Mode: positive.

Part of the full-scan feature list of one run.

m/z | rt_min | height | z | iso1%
554.556 | 15.08 | 2.0e1 | - | -
615.397 | 15.09 | 4.5e1 | - | -
142.990 | 15.09 | 2.8e1 | - | -
562.520 | 15.09 | 2.7e1 | - | -
110.018 | 15.09 | 2.6e1 | - | -
582.574 | 15.09 | 2.2e1 | - | -
494.459 | 15.09 | 1.8e1 | - | -
636.621 | 15.09 | 2.6e1 | - | -
381.242 | 15.09 | 1.7e1 | - | -
730.506 | 15.10 | 7.6e1 | - | -
506.465 | 15.10 | 2.6e1 | - | -
117.959 | 15.10 | 2.6e1 | - | -
498.493 | 15.10 | 2.4e1 | - | -
553.540 | 15.10 | 1.8e1 | - | -
544.482 | 15.10 | 1.8e1 | - | -
386.192 | 15.10 | 1.7e1 | - | -
313.895 | 15.10 | 1.6e1 | - | -
730.492 | 15.11 | 6.4e1 | 1 | 64
115.966 | 15.11 | 4.7e1 | - | -
609.252 | 15.11 | 4.6e1 | - | -
523.233 | 15.11 | 3.5e1 | - | -
620.247 | 15.11 | 3.2e1 | - | -
620.599 | 15.11 | 2.9e1 | - | -
596.609 | 15.11 | 2.4e1 | - | -
684.140 | 15.11 | 2.2e1 | - | -
627.325 | 15.11 | 2.1e1 | - | -
615.388 | 15.12 | 5.7e1 | - | -
714.477 | 15.12 | 4.9e1 | - | -
223.988 | 15.12 | 4.3e1 | - | -
465.264 | 15.12 | 3.7e1 | - | -
532.475 | 15.12 | 2.6e1 | - | -
676.649 | 15.12 | 1.6e1 | - | -
243.883 | 15.13 | 8.2e1 | - | -
142.987 | 15.13 | 3.4e1 | - | -
976.548 | 15.13 | 1.9e1 | - | -
529.249 | 15.13 | 1.9e1 | - | -
115.963 | 15.14 | 6.5e1 | - | -
526.531 | 15.14 | 2.7e1 | - | -
457.337 | 15.14 | 2.3e1 | - | -
245.879 | 15.15 | 4.6e1 | - | -
